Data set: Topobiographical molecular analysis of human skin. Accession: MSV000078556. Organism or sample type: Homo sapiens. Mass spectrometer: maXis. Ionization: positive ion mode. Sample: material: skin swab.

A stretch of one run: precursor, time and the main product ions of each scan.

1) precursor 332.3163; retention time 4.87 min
{105.0322=32  149.0588=100  150.0611=18  155.1079=9  173.1152=9  174.1219=7  252.1439=7  270.2828=10  279.2334=9  332.3151=98}

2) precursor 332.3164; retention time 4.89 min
{102.0893=7  105.0314=16  106.0361=5  149.0584=100  150.0631=9  294.2803=10  299.1819=5  314.2116=5  315.1173=9  316.1140=6}

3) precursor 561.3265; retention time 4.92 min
{227.1256=48  261.1065=39  355.2070=64  373.2197=100  387.2365=63  401.2156=63  525.3044=60  543.3142=99  544.3132=38  561.3335=56}

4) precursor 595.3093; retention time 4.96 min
{143.1080=19  219.0954=14  227.1233=11  279.1570=14  337.1074=16  391.1757=12  567.0247=12  593.3282=44  593.3647=14  595.3129=100}

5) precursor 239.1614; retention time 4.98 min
{105.0346=9  111.0396=6  144.0382=8  163.0737=53  164.0778=8  171.0800=6  177.1238=5  181.1283=9  229.1038=5  239.1614=100}

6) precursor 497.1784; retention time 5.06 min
{105.0717=3  145.0971=3  210.1195=3  267.1588=3  275.1223=3  353.1335=3  373.1624=3  479.2614=3  495.3020=6  497.1768=100}

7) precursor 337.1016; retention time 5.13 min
{151.0947=3  183.1326=3  209.0488=3  209.1552=3  279.1869=3  299.1681=3  323.1838=3  334.1891=3  335.2194=32  337.1034=100}

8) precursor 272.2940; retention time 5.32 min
{120.0826=4  127.1174=5  133.0603=4  137.1226=4  152.0616=5  245.1344=5  255.2790=4  257.2391=4  270.3129=40  272.2926=100}

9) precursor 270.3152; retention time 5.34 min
{123.8503=2  125.0591=4  158.1975=2  167.0885=2  207.0988=2  209.1294=2  215.0350=2  233.1480=2  235.2016=2  270.3145=100}

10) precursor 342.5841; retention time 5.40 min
{105.0336=57  149.0592=14  163.0743=100  164.0762=13  194.9705=7  238.9996=8  305.1573=5  325.1980=5  329.1338=5  340.1144=10}

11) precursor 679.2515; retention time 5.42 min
{101.0614=5  148.1207=6  337.1021=77  338.1049=16  339.1123=7  365.1344=100  365.1891=10  366.1370=26  367.1428=7  638.7127=5}

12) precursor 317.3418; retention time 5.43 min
{105.0317=41  106.0354=4  149.0594=100  150.0627=24  151.0621=5  151.1127=4  161.1315=5  177.0889=18  253.2517=5  281.2461=5}

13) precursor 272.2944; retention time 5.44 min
{105.0708=7  204.1822=6  205.0951=6  205.1577=6  233.0872=7  235.1466=6  252.0524=6  257.2554=14  270.3143=34  272.2949=100}

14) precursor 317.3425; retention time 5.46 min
{105.0326=38  106.0365=7  147.1158=5  149.0584=100  150.0624=11  177.0904=8  178.0896=4  245.2254=13  253.2524=4  281.2438=4}

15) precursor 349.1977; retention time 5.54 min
{130.1319=7  149.0536=8  199.0612=7  287.0512=7  305.1605=7  329.1872=7  333.2287=8  335.0931=9  342.1981=8  349.1989=100}

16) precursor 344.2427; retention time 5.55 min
{105.0322=61  106.0382=6  163.0742=100  164.0788=8  167.1398=5  193.1212=24  291.1921=20  292.1981=6  307.2187=6  309.2062=6}

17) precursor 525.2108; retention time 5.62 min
{134.0666=9  137.0922=12  150.1406=9  163.0755=14  189.1349=10  227.1268=9  337.0978=9  489.3551=14  507.3290=11  525.2090=100}

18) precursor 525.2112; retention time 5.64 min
{123.0749=8  227.1340=8  387.2105=9  471.3541=17  473.0925=8  473.3562=13  493.3147=9  507.3294=14  523.3184=17  525.2076=100}

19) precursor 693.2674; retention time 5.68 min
{237.1416=11  277.2138=15  293.1669=10  337.1015=12  351.1194=100  352.1249=19  365.1345=75  366.1343=20  381.1120=20  691.3967=14}

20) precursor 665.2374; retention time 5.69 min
{116.0838=10  143.0711=13  197.0161=12  337.1047=68  338.1057=34  339.1094=13  351.1169=100  352.1187=34  365.1350=10  389.2419=11}

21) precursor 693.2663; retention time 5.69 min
{131.0840=9  211.1698=11  349.1919=12  351.1186=74  352.1257=19  365.1349=100  366.1366=40  381.1330=10  690.3903=10  691.3514=12}

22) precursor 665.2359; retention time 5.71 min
{111.0816=8  149.0562=6  163.0705=9  213.8944=6  337.1025=75  338.1061=22  351.1190=100  352.1208=52  451.2719=6  663.3450=7}

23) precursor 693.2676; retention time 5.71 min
{210.1830=8  337.1061=21  351.1208=65  352.1200=25  365.1338=100  366.1353=31  469.3336=8  689.3410=8  690.3071=8  691.3464=8}

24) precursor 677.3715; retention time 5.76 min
{163.0752=7  333.2012=6  335.2227=6  337.1013=64  338.1053=26  365.1349=100  366.1365=29  657.4328=6  661.4145=6  677.3683=28}

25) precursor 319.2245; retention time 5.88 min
{101.0574=6  105.0320=8  129.0705=6  151.0654=6  242.1120=6  248.1256=6  301.2113=50  302.2181=11  317.2058=6  319.2230=100}

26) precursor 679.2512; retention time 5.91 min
{317.1772=23  318.1822=6  335.1875=18  336.1850=5  337.1037=100  338.1075=29  339.1034=8  365.1340=53  366.1368=10  677.3327=22}

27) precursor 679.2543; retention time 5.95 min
{293.2127=4  337.1036=100  338.1057=25  351.6856=5  365.1336=77  366.1379=35  367.1424=4  662.3929=4  677.3540=4  677.4105=4}

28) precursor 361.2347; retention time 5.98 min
{105.0322=32  106.0371=4  121.0607=4  162.8979=3  163.0745=100  163.1543=4  164.0778=10  179.1138=3  359.2104=4  361.2312=5}

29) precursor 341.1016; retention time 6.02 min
{91.0570=9  105.0329=72  106.0349=8  139.0476=9  163.0741=100  164.0801=13  205.1321=9  307.2271=8  327.0778=8  339.1064=11}

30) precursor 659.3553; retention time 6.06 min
{105.0315=12  199.1090=7  362.1256=16  363.1325=10  365.1336=100  366.1393=30  367.1397=12  488.2076=20  644.4304=8  657.2704=7}

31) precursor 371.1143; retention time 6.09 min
{105.0329=100  106.0355=6  163.0739=65  164.0772=12  295.0468=7  309.0925=12  353.2625=9  368.1422=9  369.1246=5  371.1120=60}

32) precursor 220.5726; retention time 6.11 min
{105.0315=100  116.9991=15  132.9705=21  160.9910=29  163.0735=78  178.9977=37  197.0100=29  200.0626=22  209.0644=70  218.0692=27}

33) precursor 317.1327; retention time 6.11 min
{105.0354=13  111.0732=12  149.0574=100  150.0630=13  212.1224=15  257.0841=14  261.0095=15  281.1112=15  301.1349=13  317.1332=36}

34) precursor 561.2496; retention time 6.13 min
{105.0350=6  281.0430=8  337.1068=27  355.1176=18  362.1269=31  390.1754=100  390.6759=46  391.1794=7  503.1349=7  561.2484=21}

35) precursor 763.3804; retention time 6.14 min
{146.9809=3  221.0533=5  321.1424=4  365.1339=10  421.2320=100  422.2351=24  423.2365=4}

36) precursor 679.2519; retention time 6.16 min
{319.1926=3  337.1039=31  337.2068=3  338.1068=10  365.1347=100  366.1371=16  367.1416=6}

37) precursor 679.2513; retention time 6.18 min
{161.1391=2  247.0713=2  337.1038=42  337.2020=4  338.1058=18  339.1105=4  365.1346=100  366.1371=27  367.1382=3  598.0543=2}

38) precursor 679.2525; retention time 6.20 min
{319.1867=6  335.1304=3  337.1030=30  338.1063=8  365.1344=100  366.1362=32  367.1402=4  368.1404=3  645.4281=2  677.3937=3}

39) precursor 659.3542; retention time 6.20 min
{189.1241=10  303.2224=8  319.2191=9  327.2065=8  365.1348=100  366.1400=27  367.1445=9  417.3067=11  451.3209=10  471.3346=9}

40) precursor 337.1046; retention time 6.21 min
{141.1088=2  161.0886=2  266.1512=2  273.2262=2  279.0609=2  295.1583=3  328.6753=2  331.1526=2  335.1224=31  337.1032=100}

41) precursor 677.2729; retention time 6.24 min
{133.0832=5  163.0729=6  335.2133=6  337.1014=50  338.1053=12  365.1341=100  366.1378=24  503.2995=7  674.5020=17  675.5066=9}

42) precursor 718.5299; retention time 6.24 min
{133.0869=18  194.1800=11  365.1332=29  375.2469=16  421.3247=15  455.3217=14  701.5073=37  702.5118=17  715.4406=16  718.5289=100}

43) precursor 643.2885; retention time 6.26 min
{176.1251=2  195.0815=2  205.1264=2  365.1348=100  366.1368=30  367.1442=6  393.3217=3  500.7635=3  640.3965=11  641.4137=5}

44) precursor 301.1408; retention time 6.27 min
{105.0319=5  177.0903=11  247.1713=3  248.9860=3  275.1470=4  281.0550=3  281.2334=3  295.1721=3  299.0620=5  301.1396=100}

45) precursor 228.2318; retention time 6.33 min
{97.0664=7  135.1671=6  149.0538=6  163.9382=6  169.1250=6  171.1064=6  181.9476=16  194.1081=6  226.2314=5  228.2305=100}

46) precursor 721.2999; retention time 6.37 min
{139.0851=5  177.0909=17  365.1343=73  366.1348=22  367.1406=5  377.2120=5  379.1501=100  380.1550=12  381.1657=7  705.4882=8}

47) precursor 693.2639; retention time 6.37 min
{105.0717=8  337.1041=34  338.1083=9  366.1332=9  379.1508=100  380.1553=20  381.1494=9  641.4541=10  676.4615=8  691.4252=9}

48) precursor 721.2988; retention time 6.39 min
{105.0321=16  111.0414=15  177.0882=41  365.1339=74  366.1382=20  377.1923=14  379.1499=100  380.1551=30  401.2137=16  705.4678=22}

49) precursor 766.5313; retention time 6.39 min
{183.1040=10  199.0389=17  243.1959=11  387.3005=16  409.3240=10  687.3500=14  749.5002=23  763.4226=13  763.4845=12  766.5296=100}

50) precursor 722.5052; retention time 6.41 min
{125.0991=16  227.1239=9  365.1357=51  366.1389=12  379.1526=87  380.1542=32  381.1603=9  705.4767=47  720.4416=10  722.5042=100}

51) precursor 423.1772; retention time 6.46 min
{105.0330=4  141.1159=4  163.1212=4  301.1400=5  326.1643=4  392.2145=4  407.3130=5  420.2775=14  421.2795=8  423.1763=100}

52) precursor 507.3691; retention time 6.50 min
{407.3393=15  414.7559=25  417.2375=15  424.3635=15  429.3203=29  465.1674=15  492.3284=16  498.8519=59  499.3621=18  507.3657=100}

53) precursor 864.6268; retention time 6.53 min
{125.0924=7  133.0833=7  134.0897=7  184.2104=7  269.1208=7  522.2737=9  847.5767=9  848.6003=8  861.5412=8  864.6248=100}

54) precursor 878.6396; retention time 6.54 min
{166.1211=14  183.0950=10  271.1762=10  395.2087=10  473.5683=11  553.2900=12  584.3210=10  844.5220=11  861.6191=19  878.6404=100}

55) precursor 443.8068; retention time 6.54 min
{316.2236=30  340.2066=49  425.3206=32  432.8147=43  433.3186=45  434.8248=30  435.2906=100  435.7929=68  441.3210=59  443.8028=51}

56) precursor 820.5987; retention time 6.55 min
{159.1139=3  167.1039=4  177.1142=4  427.1449=5  803.5718=10  804.5740=5  805.5858=4  817.4984=3  817.5730=5  820.5981=100}

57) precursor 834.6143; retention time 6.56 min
{369.2592=7  381.2441=7  427.1469=10  428.1551=8  509.2837=8  575.7263=8  660.4551=8  817.5795=12  831.4439=8  834.6128=100}

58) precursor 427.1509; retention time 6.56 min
{150.1334=10  159.1164=10  239.1468=14  278.1349=10  278.1680=10  305.1130=39  306.1146=12  399.1074=12  406.7738=10  427.1499=100}

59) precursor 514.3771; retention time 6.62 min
{133.0823=15  414.7604=9  495.3820=21  505.8647=37  506.3640=16  508.3418=11  508.8484=11  511.2627=8  512.4124=24  514.3749=100}

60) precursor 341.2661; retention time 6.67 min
{105.0321=7  106.0369=1  119.0852=1  135.1092=1  161.0987=1  163.0737=15  164.0798=2  325.1956=1  339.2880=1  341.2651=100}

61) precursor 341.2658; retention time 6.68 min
{105.0323=20  127.1173=3  161.0962=2  163.0741=49  164.0776=5  178.9968=2  205.1635=3  251.0812=2  258.2577=2  341.2643=100}

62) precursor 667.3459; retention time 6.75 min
{325.1971=71  326.1970=15  365.1348=100  366.1354=37  367.2058=11  461.2612=6  651.4409=6  663.4631=44  664.4660=79  665.4671=23}

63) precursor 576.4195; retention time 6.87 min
{133.0832=9  161.1324=9  199.1483=8  261.1066=9  337.1041=7  365.1286=21  396.3627=7  413.3801=21  414.3822=13  576.4133=100}

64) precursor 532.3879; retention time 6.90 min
{111.0815=9  123.0771=8  131.0840=8  177.1264=8  227.1280=8  300.9314=8  348.1042=8  529.3533=16  530.3544=8  532.3888=100}

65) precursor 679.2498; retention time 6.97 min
{107.0845=4  203.1494=4  263.1853=4  337.1038=43  338.1045=11  365.1346=100  366.1362=24  367.1436=4  401.2209=4  677.4408=4}

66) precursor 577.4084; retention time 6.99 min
{105.0697=12  157.0991=14  267.1670=30  366.1385=13  397.3452=100  398.3452=14  415.3571=19  495.3740=26  513.3705=14  575.4111=66}

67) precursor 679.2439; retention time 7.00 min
{229.0709=7  252.1653=7  335.2156=7  337.1042=58  338.1077=19  365.1344=100  366.1371=16  367.1420=7  677.3619=6  677.4421=7}

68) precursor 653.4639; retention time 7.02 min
{337.1027=100  338.1079=22  339.1067=5  343.1575=4  365.1343=16  497.3319=6  609.8193=4  639.4163=8  651.4506=6  653.4621=26}

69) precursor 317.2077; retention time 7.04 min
{105.0322=32  105.0717=19  106.0338=13  145.0853=9  149.0599=61  150.0634=19  172.1192=9  177.0890=25  178.0936=14  317.2076=100}

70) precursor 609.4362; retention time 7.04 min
{163.0739=85  221.1153=29  395.3647=76  396.3698=26  526.4265=21  527.4374=21  531.3853=99  532.3873=20  600.9232=16  609.4352=100}

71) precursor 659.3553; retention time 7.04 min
{97.0253=10  113.0600=10  129.0050=11  133.0833=10  365.1349=100  366.1384=22  387.2357=12  451.3294=10  484.3195=10  526.3117=10}

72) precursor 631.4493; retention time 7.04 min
{261.1087=23  262.1172=8  263.1088=3  287.0926=4  337.1024=16  409.1239=30  410.1255=11  507.2015=9  508.1997=3  629.2350=100}

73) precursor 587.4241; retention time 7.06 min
{133.0854=17  146.0953=7  177.1121=8  578.9089=14  579.4141=12  579.9143=9  581.3873=11  582.4102=8  585.4214=7  587.4236=100}

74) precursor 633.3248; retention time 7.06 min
{123.1191=11  293.1808=15  337.1034=29  479.3882=11  513.3853=13  630.2370=33  630.4119=13  631.2388=22  631.4153=19  633.3284=100}

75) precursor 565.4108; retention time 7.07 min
{133.0842=10  365.1335=9  458.7874=7  556.8953=26  557.3890=19  557.9092=7  559.3753=10  563.3619=6  563.4517=6  565.4089=100}

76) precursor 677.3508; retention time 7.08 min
{163.0760=8  337.1045=42  365.1347=100  366.1378=14  513.3705=10  557.4059=19  558.4072=11  597.4540=5  675.4432=6  677.3503=65}

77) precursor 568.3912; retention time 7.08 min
{133.0870=27  177.1122=19  556.8910=26  557.3939=46  559.8736=34  565.4099=57  565.5159=18  565.9119=100  566.4110=48  568.3933=93}

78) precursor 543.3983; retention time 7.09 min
{117.0888=7  133.0854=6  509.9953=7  519.0052=10  534.8828=30  535.3843=15  535.8853=12  537.3602=17  537.8673=8  543.3979=100}

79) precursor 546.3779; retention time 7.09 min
{133.0845=17  534.8799=50  535.3851=20  535.8926=14  537.3606=52  537.8659=23  543.3937=90  543.9000=83  544.3942=33  546.3763=100}

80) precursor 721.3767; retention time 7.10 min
{365.1305=12  415.2299=8  509.3242=9  601.4273=22  602.4360=30  620.4393=10  621.4429=9  718.4564=10  719.4331=10  721.3753=100}

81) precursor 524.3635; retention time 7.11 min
{177.1137=17  512.8716=37  513.3722=37  513.8705=20  515.3484=54  515.8492=28  521.3831=58  521.8831=71  522.3856=47  524.3623=100}

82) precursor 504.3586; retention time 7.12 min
{133.0850=12  276.1536=8  331.1672=8  493.3351=42  493.8369=32  494.3391=9  501.3161=11  501.8473=100  502.3509=30  502.8495=27}

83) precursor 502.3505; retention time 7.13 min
{490.8592=100  491.3569=54  491.8600=30  493.3356=68  493.8367=63  494.3438=25  499.3710=88  499.8709=91  500.3738=38  502.3503=97}

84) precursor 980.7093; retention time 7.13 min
{117.0918=9  205.1635=9  209.0863=9  236.1569=9  271.1566=9  379.2785=9  483.5672=9  883.5969=11  963.6821=12  980.7100=100}

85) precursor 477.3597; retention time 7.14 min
{102.0657=19  133.0853=23  362.2211=18  371.2365=14  468.8442=100  469.3450=58  469.8464=21  471.3224=34  471.8220=32  477.3572=91}

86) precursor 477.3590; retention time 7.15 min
{133.0859=11  327.7527=9  370.7323=20  460.3328=14  468.8445=97  469.3469=45  469.8441=21  471.3221=53  471.8208=26  477.3566=100}

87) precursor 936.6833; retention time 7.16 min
{109.1040=10  184.1268=9  229.1369=10  297.1290=8  450.2359=9  476.2675=9  829.3835=9  910.5851=9  920.6617=8  936.6822=100}

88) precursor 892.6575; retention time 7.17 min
{206.2041=3  285.2778=3  303.2154=3  328.1493=2  515.3766=3  617.3884=2  875.6274=7  876.6322=6  889.5448=2  892.6560=100}

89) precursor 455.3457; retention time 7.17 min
{325.2836=14  340.2061=26  351.1947=15  351.7073=16  446.8286=100  447.3287=53  447.8285=20  449.3070=83  449.8118=40  455.3427=46}

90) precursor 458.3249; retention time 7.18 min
{351.6979=23  446.8316=39  447.3324=28  447.8367=32  449.3078=94  449.8077=100  450.3117=23  455.8452=22  456.3527=40  458.3224=55}

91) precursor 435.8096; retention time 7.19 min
{320.1814=17  326.7031=20  329.1836=33  424.8179=33  425.3225=36  425.8205=36  427.2979=100  427.7958=49  428.2987=25  435.8085=51}

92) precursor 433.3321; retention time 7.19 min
{133.0850=21  318.1942=16  326.7085=18  329.1848=29  416.2996=16  424.8176=100  425.3159=24  427.2959=98  427.7973=57  433.3317=47}

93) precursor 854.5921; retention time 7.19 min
{143.0838=6  207.1245=5  315.1779=5  422.3211=6  508.7409=5  598.9393=6  660.6594=6  850.6364=32  851.6332=19  854.5876=100}

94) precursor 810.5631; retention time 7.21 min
{143.0830=5  468.2358=4  481.2528=4  645.9989=5  789.5701=5  806.6096=19  807.6094=10  808.5593=4  808.6307=5  810.5610=100}

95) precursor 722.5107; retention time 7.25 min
{149.0553=3  268.9415=3  381.1140=4  407.1387=3  442.7289=3  718.5546=10  719.4398=4  719.5600=5  720.4193=3  722.5093=100}

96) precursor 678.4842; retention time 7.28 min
{337.1021=84  338.1059=20  365.1346=100  366.1360=28  367.1388=5  639.3963=6  674.5384=11  675.5190=7  676.4357=6  678.4814=52}

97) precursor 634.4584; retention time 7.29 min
{233.0681=3  269.1176=3  337.1009=7  338.1018=4  365.1366=4  449.3126=3  545.4056=3  614.4918=3  631.4148=4  634.4542=100}

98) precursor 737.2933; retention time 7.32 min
{187.1362=7  227.1250=5  286.0956=6  369.1560=5  377.2986=7  384.1966=7  485.2386=5  734.5370=5  735.4893=13  737.2917=100}

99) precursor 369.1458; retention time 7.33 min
{105.0305=23  111.1130=10  177.0888=17  293.2895=10  348.7240=9  351.1563=9  361.1012=15  366.1326=20  367.1419=53  369.1452=100}

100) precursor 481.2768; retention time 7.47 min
{123.0088=8  141.1123=9  177.1688=11  237.2183=8  268.9806=10  370.7339=9  400.7018=10  463.3187=9  467.2985=10  481.2767=100}
